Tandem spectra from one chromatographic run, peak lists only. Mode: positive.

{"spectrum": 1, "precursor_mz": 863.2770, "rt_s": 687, "productMz": [133.087, 245.228, 263.237, 307.262, 308.265, 494.271, 765.507, 766.010, 859.778, 863.282], "intensity": [93, 62, 92, 1000, 289, 76, 108, 130, 66, 597]}

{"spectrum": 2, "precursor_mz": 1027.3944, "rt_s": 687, "productMz": [133.088, 195.122, 239.147, 245.227, 263.237, 283.176, 307.264, 308.266, 309.275, 1025.745], "intensity": [96, 76, 79, 83, 93, 80, 1000, 195, 93, 151]}

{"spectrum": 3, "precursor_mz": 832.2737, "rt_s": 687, "productMz": [133.086, 245.226, 263.236, 307.264, 308.264, 309.275, 402.409, 559.345, 699.971, 789.449], "intensity": [86, 126, 173, 1000, 225, 83, 86, 94, 96, 156]}

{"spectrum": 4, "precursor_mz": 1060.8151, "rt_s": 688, "productMz": [133.087, 245.226, 263.236, 307.262, 308.266, 919.600, 1058.058, 1058.395, 1058.730, 1059.062], "intensity": [119, 115, 194, 1000, 193, 93, 98, 120, 148, 135]}

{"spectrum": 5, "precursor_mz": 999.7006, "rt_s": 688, "productMz": [133.087, 245.226, 263.237, 307.262, 308.267, 309.278, 996.754, 997.249, 997.755, 999.693], "intensity": [143, 97, 160, 1000, 219, 107, 164, 205, 129, 263]}

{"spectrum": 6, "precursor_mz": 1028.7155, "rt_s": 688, "productMz": [133.086, 177.112, 263.236, 307.264, 308.265, 309.276, 1025.746, 1026.250, 1026.745, 1028.708], "intensity": [112, 74, 142, 1000, 198, 114, 77, 96, 73, 235]}

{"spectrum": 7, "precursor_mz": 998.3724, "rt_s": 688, "productMz": [133.086, 177.112, 245.226, 263.236, 283.177, 307.264, 308.268, 309.276, 995.729, 996.749], "intensity": [120, 80, 74, 104, 60, 1000, 200, 93, 60, 200]}

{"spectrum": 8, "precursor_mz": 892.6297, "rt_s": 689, "productMz": [109.101, 133.085, 177.115, 188.101, 245.227, 263.235, 307.263, 308.268, 309.279, 892.631], "intensity": [52, 124, 108, 57, 109, 124, 1000, 172, 68, 533]}

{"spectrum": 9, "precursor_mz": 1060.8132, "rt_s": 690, "productMz": [133.086, 245.227, 263.238, 307.263, 308.266, 919.592, 1058.061, 1058.397, 1058.726, 1059.064], "intensity": [117, 107, 216, 1000, 222, 111, 113, 161, 172, 144]}

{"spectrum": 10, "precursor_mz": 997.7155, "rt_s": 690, "productMz": [89.061, 133.086, 177.113, 245.226, 263.237, 307.263, 308.267, 309.277, 995.224, 995.711], "intensity": [63, 137, 62, 81, 164, 1000, 199, 115, 60, 75]}

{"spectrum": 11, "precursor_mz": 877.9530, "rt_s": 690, "productMz": [133.086, 165.090, 245.227, 263.235, 307.262, 308.266, 451.354, 787.524, 788.026, 877.955], "intensity": [85, 131, 92, 128, 1000, 282, 219, 86, 135, 726]}

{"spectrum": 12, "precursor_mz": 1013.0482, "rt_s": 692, "productMz": [133.086, 177.112, 239.143, 245.226, 263.237, 307.263, 308.266, 309.276, 821.607, 865.637], "intensity": [206, 64, 58, 84, 192, 1000, 210, 94, 48, 68]}

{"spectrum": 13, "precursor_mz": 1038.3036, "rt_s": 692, "productMz": [133.086, 245.225, 263.236, 307.263, 308.266, 309.279, 1034.711, 1035.044, 1035.381, 1035.712], "intensity": [161, 89, 139, 1000, 185, 100, 126, 202, 112, 125]}

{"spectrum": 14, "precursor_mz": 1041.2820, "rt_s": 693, "productMz": [133.085, 177.111, 245.226, 263.237, 307.263, 308.267, 309.274, 1038.732, 1039.751, 1041.278], "intensity": [136, 79, 85, 201, 1000, 218, 94, 74, 69, 592]}

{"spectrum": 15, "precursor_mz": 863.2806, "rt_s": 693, "productMz": [133.086, 165.091, 245.223, 263.237, 307.263, 308.264, 765.494, 766.002, 766.511, 863.278], "intensity": [79, 92, 97, 181, 1000, 205, 124, 112, 75, 669]}

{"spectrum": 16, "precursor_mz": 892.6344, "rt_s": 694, "productMz": [133.087, 195.122, 245.225, 263.238, 307.263, 308.265, 309.274, 647.902, 877.494, 892.630], "intensity": [118, 74, 74, 162, 1000, 251, 87, 72, 57, 612]}

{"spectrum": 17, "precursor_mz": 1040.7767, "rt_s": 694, "productMz": [133.086, 195.122, 245.224, 263.237, 307.262, 308.267, 309.279, 1038.754, 1039.253, 1040.777], "intensity": [144, 78, 73, 180, 1000, 170, 97, 80, 69, 469]}

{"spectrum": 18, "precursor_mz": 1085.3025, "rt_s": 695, "productMz": [133.086, 195.124, 245.223, 263.237, 307.263, 308.265, 309.276, 1082.777, 1083.777, 1085.305], "intensity": [109, 78, 62, 182, 1000, 159, 67, 74, 68, 644]}

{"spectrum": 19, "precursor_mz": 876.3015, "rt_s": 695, "productMz": [133.089, 165.090, 245.222, 263.237, 307.263, 308.266, 451.355, 516.282, 787.518, 788.016], "intensity": [69, 131, 73, 122, 1000, 274, 185, 79, 84, 99]}

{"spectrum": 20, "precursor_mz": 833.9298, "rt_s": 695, "productMz": [133.086, 177.114, 263.237, 307.262, 308.267, 309.279, 559.349, 559.849, 789.450, 833.928], "intensity": [86, 88, 130, 1000, 209, 87, 85, 78, 138, 855]}

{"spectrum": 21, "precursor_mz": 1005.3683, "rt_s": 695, "productMz": [89.060, 133.087, 177.111, 245.228, 263.238, 307.264, 308.267, 309.275, 1003.731, 1005.363], "intensity": [46, 146, 77, 84, 140, 1000, 185, 68, 137, 198]}

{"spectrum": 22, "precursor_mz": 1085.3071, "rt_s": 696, "productMz": [133.085, 195.122, 245.224, 263.237, 307.264, 308.264, 309.274, 1082.782, 1083.279, 1085.305], "intensity": [163, 66, 81, 236, 1000, 255, 105, 82, 102, 648]}

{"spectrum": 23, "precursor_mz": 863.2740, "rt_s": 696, "productMz": [133.086, 165.090, 245.226, 263.237, 307.263, 308.268, 765.508, 766.009, 766.508, 863.278], "intensity": [113, 84, 85, 126, 1000, 321, 135, 84, 88, 617]}

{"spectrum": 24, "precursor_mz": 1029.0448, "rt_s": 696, "productMz": [133.085, 245.225, 263.238, 307.262, 308.265, 309.278, 1025.745, 1026.243, 1026.748, 1029.041], "intensity": [186, 113, 186, 1000, 228, 96, 120, 126, 104, 284]}

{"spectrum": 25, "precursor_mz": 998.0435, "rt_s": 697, "productMz": [133.086, 177.113, 245.226, 263.236, 307.264, 308.268, 309.277, 995.224, 995.359, 995.712], "intensity": [129, 66, 77, 138, 1000, 225, 83, 55, 55, 57]}

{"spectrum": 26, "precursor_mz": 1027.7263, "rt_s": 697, "productMz": [133.086, 177.114, 195.123, 239.149, 245.227, 263.238, 307.263, 308.267, 309.275, 1025.742], "intensity": [107, 44, 74, 81, 72, 224, 1000, 180, 142, 78]}

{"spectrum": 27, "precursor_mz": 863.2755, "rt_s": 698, "productMz": [133.085, 245.226, 263.238, 307.262, 308.267, 309.274, 765.502, 766.006, 859.779, 863.279], "intensity": [137, 86, 77, 1000, 218, 115, 144, 144, 79, 679]}

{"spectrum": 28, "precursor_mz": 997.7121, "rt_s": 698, "productMz": [133.085, 245.228, 263.237, 283.175, 307.263, 308.267, 309.276, 994.715, 995.233, 995.727], "intensity": [222, 80, 180, 75, 1000, 244, 109, 76, 73, 70]}

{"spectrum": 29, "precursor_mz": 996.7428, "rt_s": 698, "productMz": [133.087, 177.111, 245.224, 263.237, 307.263, 308.267, 309.273, 994.724, 995.222, 996.753], "intensity": [172, 64, 119, 174, 1000, 244, 103, 83, 91, 242]}

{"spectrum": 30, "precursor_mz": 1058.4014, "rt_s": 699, "productMz": [133.086, 245.225, 263.236, 264.239, 307.262, 308.266, 309.276, 919.591, 1054.752, 1058.395], "intensity": [104, 115, 226, 46, 1000, 267, 86, 84, 60, 126]}

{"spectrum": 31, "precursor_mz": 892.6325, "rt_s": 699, "productMz": [133.085, 195.123, 245.226, 263.236, 307.263, 308.265, 647.402, 647.901, 743.488, 892.631], "intensity": [95, 60, 122, 167, 1000, 250, 93, 132, 69, 676]}

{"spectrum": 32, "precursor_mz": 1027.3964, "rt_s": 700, "productMz": [133.087, 177.112, 195.123, 239.150, 245.228, 263.237, 307.263, 308.266, 309.276, 1025.743], "intensity": [114, 77, 65, 73, 58, 165, 1000, 265, 99, 190]}

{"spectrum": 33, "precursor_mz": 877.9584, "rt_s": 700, "productMz": [133.084, 165.092, 263.236, 307.263, 308.265, 451.355, 452.359, 516.288, 787.519, 877.957], "intensity": [69, 126, 93, 1000, 261, 188, 101, 80, 87, 554]}

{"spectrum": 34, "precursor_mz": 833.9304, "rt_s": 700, "productMz": [133.086, 245.228, 263.234, 307.263, 308.266, 309.274, 699.966, 789.453, 790.449, 833.927], "intensity": [73, 60, 68, 1000, 205, 83, 66, 104, 59, 638]}

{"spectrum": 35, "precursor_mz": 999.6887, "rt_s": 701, "productMz": [133.086, 245.229, 263.237, 307.263, 308.266, 309.279, 996.749, 997.254, 997.753, 999.691], "intensity": [146, 85, 185, 1000, 225, 92, 220, 241, 188, 389]}

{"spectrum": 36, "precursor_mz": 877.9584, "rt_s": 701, "productMz": [165.091, 177.111, 263.238, 307.262, 308.265, 451.358, 516.286, 787.520, 788.017, 877.956], "intensity": [115, 83, 112, 1000, 257, 206, 77, 104, 102, 805]}

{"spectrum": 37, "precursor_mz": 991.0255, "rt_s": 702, "productMz": [89.059, 133.088, 245.225, 263.236, 283.173, 283.264, 307.263, 308.267, 309.275, 991.022], "intensity": [73, 126, 98, 148, 60, 52, 1000, 241, 136, 242]}

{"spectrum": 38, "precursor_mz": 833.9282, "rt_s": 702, "productMz": [133.084, 263.238, 307.262, 308.268, 428.231, 559.340, 699.467, 699.969, 789.432, 833.927], "intensity": [79, 162, 1000, 297, 83, 194, 94, 106, 117, 970]}

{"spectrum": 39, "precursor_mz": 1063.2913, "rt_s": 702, "productMz": [133.086, 245.225, 263.236, 307.263, 308.266, 919.596, 963.618, 1059.733, 1061.280, 1063.291], "intensity": [52, 142, 193, 967, 203, 146, 51, 61, 56, 1000]}

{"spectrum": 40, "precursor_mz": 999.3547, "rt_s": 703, "productMz": [133.085, 177.112, 245.229, 263.238, 307.262, 308.265, 996.747, 997.250, 997.757, 999.357], "intensity": [138, 85, 91, 169, 1000, 279, 281, 275, 205, 340]}

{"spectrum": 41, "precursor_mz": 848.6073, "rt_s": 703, "productMz": [133.087, 245.226, 263.238, 307.262, 308.266, 472.250, 613.342, 743.489, 743.989, 848.602], "intensity": [76, 90, 112, 1000, 221, 96, 73, 71, 81, 681]}

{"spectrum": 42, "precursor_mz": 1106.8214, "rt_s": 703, "productMz": [133.086, 245.228, 263.235, 307.263, 308.268, 1102.756, 1103.089, 1103.768, 1105.314, 1106.814], "intensity": [100, 166, 313, 1000, 251, 71, 111, 87, 83, 567]}

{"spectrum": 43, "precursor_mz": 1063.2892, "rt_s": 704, "productMz": [133.086, 245.227, 263.237, 307.262, 308.267, 919.593, 963.622, 1059.737, 1061.764, 1063.289], "intensity": [84, 106, 239, 860, 170, 109, 62, 74, 78, 1000]}

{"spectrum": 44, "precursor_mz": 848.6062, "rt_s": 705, "productMz": [89.061, 133.084, 245.226, 263.237, 307.263, 308.267, 581.358, 603.377, 743.496, 848.605], "intensity": [61, 57, 77, 57, 1000, 235, 63, 86, 124, 818]}

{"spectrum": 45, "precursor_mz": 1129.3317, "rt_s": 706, "productMz": [133.085, 245.223, 263.237, 307.263, 308.266, 309.275, 1007.655, 1126.816, 1127.818, 1129.333], "intensity": [87, 88, 164, 1000, 244, 65, 72, 60, 94, 890]}

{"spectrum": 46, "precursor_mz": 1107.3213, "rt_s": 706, "productMz": [133.084, 245.225, 263.238, 307.262, 308.266, 309.276, 1103.089, 1103.767, 1104.789, 1107.319], "intensity": [94, 130, 185, 1000, 156, 83, 56, 58, 76, 667]}

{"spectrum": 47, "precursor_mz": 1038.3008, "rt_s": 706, "productMz": [133.086, 177.111, 245.227, 263.235, 307.263, 308.265, 1034.711, 1035.046, 1035.380, 1035.722], "intensity": [131, 84, 112, 150, 1000, 288, 208, 197, 203, 105]}

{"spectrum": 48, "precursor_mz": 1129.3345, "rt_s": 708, "productMz": [245.225, 263.236, 264.243, 307.263, 308.266, 309.274, 1007.650, 1126.813, 1127.304, 1129.331], "intensity": [73, 175, 83, 968, 220, 74, 91, 77, 76, 1000]}

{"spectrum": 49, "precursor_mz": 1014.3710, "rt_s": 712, "productMz": [133.086, 239.149, 245.225, 263.235, 283.174, 307.262, 308.266, 309.278, 821.609, 1014.370], "intensity": [177, 66, 88, 161, 53, 1000, 251, 89, 56, 437]}

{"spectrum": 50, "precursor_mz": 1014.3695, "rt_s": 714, "productMz": [133.085, 245.228, 263.236, 264.242, 307.263, 308.268, 309.276, 865.639, 1010.726, 1014.371], "intensity": [146, 99, 167, 62, 1000, 194, 64, 66, 57, 384]}

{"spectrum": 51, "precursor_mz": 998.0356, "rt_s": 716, "productMz": [133.086, 245.224, 263.238, 283.176, 307.263, 308.267, 309.275, 327.201, 995.230, 995.690], "intensity": [209, 108, 163, 61, 1000, 177, 112, 69, 73, 61]}

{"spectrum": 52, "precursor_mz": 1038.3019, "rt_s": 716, "productMz": [133.086, 263.237, 307.262, 308.267, 309.276, 1034.382, 1034.709, 1035.046, 1035.382, 1035.719], "intensity": [121, 144, 1000, 287, 107, 101, 235, 179, 204, 174]}

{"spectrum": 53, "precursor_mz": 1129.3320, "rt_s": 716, "productMz": [245.227, 263.238, 281.247, 307.264, 308.267, 309.278, 1007.652, 1126.796, 1127.286, 1129.335], "intensity": [106, 213, 66, 979, 267, 95, 123, 66, 69, 1000]}

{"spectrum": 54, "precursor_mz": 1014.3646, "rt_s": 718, "productMz": [133.086, 239.150, 245.225, 263.238, 307.263, 308.266, 309.277, 821.621, 926.558, 1014.366], "intensity": [100, 53, 79, 168, 1000, 229, 85, 49, 49, 408]}

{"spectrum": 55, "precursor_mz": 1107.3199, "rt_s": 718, "productMz": [133.085, 245.227, 263.237, 307.262, 308.267, 309.274, 1103.747, 1105.289, 1105.805, 1107.317], "intensity": [98, 137, 199, 1000, 190, 89, 83, 108, 96, 902]}

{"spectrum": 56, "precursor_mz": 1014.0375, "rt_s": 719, "productMz": [133.087, 177.112, 239.152, 245.224, 263.237, 307.263, 308.266, 309.277, 865.639, 1014.034], "intensity": [174, 79, 77, 84, 166, 1000, 210, 80, 53, 384]}

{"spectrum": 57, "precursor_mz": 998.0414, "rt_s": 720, "productMz": [89.061, 133.087, 177.112, 245.225, 263.237, 307.264, 308.268, 309.277, 994.721, 995.366], "intensity": [99, 151, 86, 73, 232, 1000, 207, 101, 74, 67]}

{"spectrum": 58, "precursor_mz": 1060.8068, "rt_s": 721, "productMz": [133.086, 245.226, 263.237, 307.262, 308.267, 919.600, 1058.056, 1058.400, 1058.727, 1059.067], "intensity": [100, 185, 246, 1000, 243, 130, 167, 260, 201, 186]}

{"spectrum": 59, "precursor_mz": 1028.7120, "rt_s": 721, "productMz": [133.086, 245.228, 263.237, 307.263, 308.265, 309.274, 1025.738, 1026.256, 1026.754, 1028.714], "intensity": [169, 77, 150, 1000, 224, 100, 74, 84, 86, 289]}

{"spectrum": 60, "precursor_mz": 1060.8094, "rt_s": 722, "productMz": [133.087, 245.225, 263.237, 307.263, 308.268, 919.596, 1058.058, 1058.392, 1058.731, 1059.059], "intensity": [113, 115, 262, 1000, 203, 137, 164, 202, 154, 126]}

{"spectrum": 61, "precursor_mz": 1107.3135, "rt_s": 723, "productMz": [133.086, 195.121, 245.226, 263.237, 307.263, 308.265, 309.273, 1105.309, 1105.771, 1107.318], "intensity": [111, 78, 134, 167, 920, 229, 85, 101, 93, 1000]}

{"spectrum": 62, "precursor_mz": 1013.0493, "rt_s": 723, "productMz": [133.087, 177.112, 239.149, 245.226, 263.235, 283.174, 307.263, 308.265, 309.276, 1009.711], "intensity": [127, 68, 53, 54, 136, 80, 1000, 192, 98, 54]}

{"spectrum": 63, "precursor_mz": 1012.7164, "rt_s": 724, "productMz": [89.060, 133.086, 239.148, 245.227, 263.237, 307.264, 308.266, 309.281, 1009.715, 1010.238], "intensity": [91, 172, 107, 90, 167, 1000, 190, 137, 100, 83]}

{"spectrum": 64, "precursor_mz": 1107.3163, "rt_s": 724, "productMz": [133.085, 195.123, 245.229, 263.235, 307.264, 308.265, 309.280, 1105.294, 1105.788, 1107.322], "intensity": [76, 103, 80, 107, 1000, 200, 78, 99, 129, 816]}

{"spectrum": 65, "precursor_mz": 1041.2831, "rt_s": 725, "productMz": [133.085, 195.124, 245.228, 263.236, 307.263, 308.267, 309.278, 1039.257, 1039.751, 1041.282], "intensity": [144, 87, 121, 195, 1000, 178, 164, 79, 78, 763]}

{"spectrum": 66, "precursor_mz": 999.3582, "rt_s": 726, "productMz": [133.085, 177.112, 245.225, 263.238, 307.263, 308.265, 996.759, 997.249, 997.749, 999.355], "intensity": [142, 100, 150, 164, 1000, 259, 234, 361, 174, 441]}

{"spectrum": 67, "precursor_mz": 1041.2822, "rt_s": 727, "productMz": [133.086, 177.113, 239.146, 245.226, 263.236, 307.263, 308.266, 309.272, 1039.257, 1041.275], "intensity": [95, 76, 61, 73, 148, 1000, 274, 99, 82, 660]}

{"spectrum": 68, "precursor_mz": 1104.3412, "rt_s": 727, "productMz": [133.085, 177.110, 245.227, 263.237, 307.263, 308.267, 309.274, 919.588, 1102.428, 1102.760], "intensity": [52, 69, 66, 211, 1000, 202, 60, 45, 81, 112]}

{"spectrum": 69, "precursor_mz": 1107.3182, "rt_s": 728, "productMz": [133.085, 245.225, 263.235, 307.262, 308.266, 309.274, 1104.812, 1105.296, 1105.783, 1107.315], "intensity": [94, 79, 173, 1000, 276, 84, 77, 85, 103, 895]}

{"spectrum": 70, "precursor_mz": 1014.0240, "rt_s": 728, "productMz": [89.062, 133.087, 239.148, 245.225, 263.236, 307.263, 308.265, 309.272, 865.638, 1014.030], "intensity": [56, 151, 58, 65, 137, 1000, 188, 104, 53, 312]}

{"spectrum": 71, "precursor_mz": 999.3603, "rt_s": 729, "productMz": [133.086, 245.227, 263.238, 307.264, 308.266, 309.277, 996.746, 997.252, 997.756, 999.357], "intensity": [188, 97, 159, 1000, 291, 141, 289, 306, 198, 490]}

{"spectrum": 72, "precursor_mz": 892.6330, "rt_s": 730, "productMz": [133.087, 245.227, 263.238, 307.264, 308.265, 603.363, 647.397, 789.438, 877.500, 892.628], "intensity": [81, 92, 150, 1000, 146, 65, 85, 63, 54, 751]}

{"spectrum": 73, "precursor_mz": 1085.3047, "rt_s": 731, "productMz": [133.087, 245.223, 263.236, 307.263, 308.267, 309.280, 1081.749, 1083.283, 1083.780, 1085.303], "intensity": [132, 96, 192, 1000, 206, 117, 102, 115, 91, 664]}

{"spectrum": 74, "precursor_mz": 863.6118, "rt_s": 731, "productMz": [144.079, 245.228, 307.264, 308.264, 494.265, 765.514, 766.012, 766.512, 859.782, 863.612], "intensity": [100, 92, 1000, 216, 91, 103, 110, 86, 78, 686]}

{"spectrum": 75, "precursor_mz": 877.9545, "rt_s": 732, "productMz": [165.091, 166.092, 195.125, 263.238, 307.264, 308.271, 451.355, 452.356, 516.281, 877.957], "intensity": [184, 81, 86, 178, 1000, 232, 375, 102, 99, 898]}

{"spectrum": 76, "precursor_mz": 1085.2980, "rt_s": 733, "productMz": [133.087, 245.226, 263.236, 307.263, 308.265, 309.274, 1082.064, 1082.777, 1083.787, 1085.308], "intensity": [152, 84, 126, 1000, 190, 84, 95, 127, 100, 842]}

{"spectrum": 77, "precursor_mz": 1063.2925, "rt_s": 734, "productMz": [133.086, 245.225, 263.236, 307.262, 308.267, 613.433, 919.593, 920.612, 1061.776, 1063.294], "intensity": [54, 79, 167, 573, 143, 49, 98, 57, 61, 1000]}

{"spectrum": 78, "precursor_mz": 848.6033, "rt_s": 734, "productMz": [133.085, 188.105, 245.226, 263.238, 307.262, 308.266, 603.373, 743.495, 743.991, 848.605], "intensity": [124, 80, 68, 133, 1000, 122, 68, 110, 95, 916]}

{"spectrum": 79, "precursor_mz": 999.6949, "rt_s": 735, "productMz": [133.085, 245.227, 263.237, 307.263, 308.267, 327.202, 996.751, 997.255, 997.760, 999.687], "intensity": [146, 122, 121, 1000, 260, 80, 269, 310, 187, 522]}

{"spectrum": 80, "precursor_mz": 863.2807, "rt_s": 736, "productMz": [165.091, 307.263, 308.265, 309.276, 603.375, 765.504, 766.008, 859.773, 861.592, 863.282], "intensity": [135, 1000, 169, 96, 96, 211, 146, 168, 107, 961]}

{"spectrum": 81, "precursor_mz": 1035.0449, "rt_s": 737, "productMz": [133.086, 245.224, 263.238, 283.176, 307.263, 308.267, 309.280, 1031.750, 1032.259, 1035.042], "intensity": [124, 64, 176, 58, 1000, 184, 58, 120, 110, 228]}

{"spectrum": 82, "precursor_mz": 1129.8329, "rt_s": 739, "productMz": [133.086, 245.226, 263.235, 307.264, 308.266, 1126.799, 1127.312, 1127.808, 1128.312, 1129.832], "intensity": [111, 120, 107, 1000, 288, 123, 166, 95, 106, 636]}

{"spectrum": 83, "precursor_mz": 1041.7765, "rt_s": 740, "productMz": [133.087, 177.111, 245.227, 263.237, 307.264, 308.264, 309.272, 1039.252, 1039.734, 1041.780], "intensity": [150, 80, 113, 208, 1000, 231, 85, 80, 75, 519]}

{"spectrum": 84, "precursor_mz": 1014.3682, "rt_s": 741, "productMz": [89.061, 133.085, 177.110, 245.226, 263.237, 307.263, 308.267, 309.270, 1010.732, 1014.369], "intensity": [66, 141, 75, 89, 274, 1000, 175, 126, 75, 556]}

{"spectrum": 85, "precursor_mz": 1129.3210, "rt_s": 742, "productMz": [245.228, 263.234, 264.240, 307.263, 308.266, 309.268, 1126.809, 1127.338, 1127.816, 1129.329], "intensity": [144, 138, 77, 1000, 221, 78, 145, 132, 116, 962]}

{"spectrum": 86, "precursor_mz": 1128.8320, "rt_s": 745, "productMz": [133.087, 177.113, 245.222, 263.240, 307.262, 308.266, 309.278, 1126.807, 1127.280, 1128.828], "intensity": [116, 75, 102, 129, 1000, 187, 70, 135, 87, 657]}

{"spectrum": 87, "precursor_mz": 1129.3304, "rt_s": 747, "productMz": [133.087, 245.228, 263.235, 307.264, 308.267, 1007.650, 1126.838, 1127.318, 1127.822, 1129.330], "intensity": [84, 99, 122, 1000, 241, 99, 86, 163, 113, 922]}

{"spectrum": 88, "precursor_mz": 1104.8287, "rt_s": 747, "productMz": [133.085, 239.150, 245.229, 263.236, 281.248, 307.264, 308.266, 309.276, 1102.759, 1103.083], "intensity": [158, 66, 83, 240, 80, 1000, 205, 108, 69, 124]}

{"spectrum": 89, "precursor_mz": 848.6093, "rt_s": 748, "productMz": [133.087, 144.078, 166.086, 263.235, 307.264, 308.263, 472.256, 743.494, 744.001, 848.602], "intensity": [149, 79, 66, 71, 1000, 134, 125, 141, 148, 661]}

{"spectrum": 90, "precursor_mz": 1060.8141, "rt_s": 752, "productMz": [133.087, 245.225, 263.237, 307.263, 308.265, 919.600, 1058.063, 1058.403, 1058.734, 1059.069], "intensity": [87, 118, 179, 1000, 221, 113, 156, 157, 241, 135]}

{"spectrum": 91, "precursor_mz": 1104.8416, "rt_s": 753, "productMz": [133.088, 245.228, 263.238, 307.263, 308.263, 309.276, 311.286, 1102.418, 1102.743, 1103.091], "intensity": [95, 123, 212, 1000, 196, 83, 67, 74, 90, 153]}

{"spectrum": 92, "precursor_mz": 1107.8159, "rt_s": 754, "productMz": [263.237, 307.262, 308.264, 309.278, 963.633, 1104.789, 1105.296, 1105.790, 1106.297, 1107.820], "intensity": [265, 1000, 172, 141, 91, 106, 155, 116, 101, 940]}

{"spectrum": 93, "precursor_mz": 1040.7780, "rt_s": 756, "productMz": [133.088, 239.146, 245.224, 263.237, 307.262, 308.267, 309.272, 1038.747, 1039.263, 1040.775], "intensity": [102, 68, 111, 192, 1000, 209, 83, 97, 97, 530]}

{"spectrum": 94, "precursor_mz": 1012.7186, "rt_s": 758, "productMz": [133.086, 239.147, 245.227, 263.237, 307.262, 308.266, 309.274, 1009.725, 1010.224, 1010.740], "intensity": [110, 82, 94, 254, 1000, 148, 101, 116, 106, 80]}

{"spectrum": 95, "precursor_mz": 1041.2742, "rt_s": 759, "productMz": [133.083, 245.224, 263.237, 283.179, 307.263, 308.265, 1038.706, 1038.774, 1039.255, 1041.279], "intensity": [105, 81, 139, 78, 1000, 158, 68, 75, 77, 700]}

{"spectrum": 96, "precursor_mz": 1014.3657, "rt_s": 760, "productMz": [89.061, 133.086, 245.222, 263.235, 307.263, 308.265, 309.279, 1010.735, 1011.248, 1014.372], "intensity": [51, 119, 126, 125, 1000, 192, 65, 81, 57, 323]}

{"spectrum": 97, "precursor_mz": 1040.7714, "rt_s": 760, "productMz": [133.086, 177.111, 245.227, 263.234, 307.263, 308.265, 309.277, 1038.756, 1039.255, 1040.776], "intensity": [162, 85, 102, 151, 1000, 168, 105, 84, 97, 637]}

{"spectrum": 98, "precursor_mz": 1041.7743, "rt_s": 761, "productMz": [133.087, 177.114, 263.234, 307.263, 308.263, 309.274, 1038.756, 1039.261, 1039.739, 1041.781], "intensity": [108, 82, 167, 1000, 194, 109, 84, 84, 84, 445]}

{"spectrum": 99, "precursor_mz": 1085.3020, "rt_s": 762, "productMz": [133.085, 245.227, 263.236, 307.264, 308.263, 309.277, 1082.758, 1083.277, 1083.770, 1085.307], "intensity": [134, 109, 156, 1000, 185, 114, 96, 123, 105, 729]}

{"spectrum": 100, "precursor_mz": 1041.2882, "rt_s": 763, "productMz": [133.087, 245.229, 263.236, 283.176, 307.263, 308.268, 309.282, 1038.740, 1039.258, 1041.279], "intensity": [165, 70, 153, 65, 1000, 255, 85, 95, 133, 720]}

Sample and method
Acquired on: maXis
This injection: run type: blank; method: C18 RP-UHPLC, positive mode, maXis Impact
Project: GFOP - Food - Plate8 normalLQ
Accession: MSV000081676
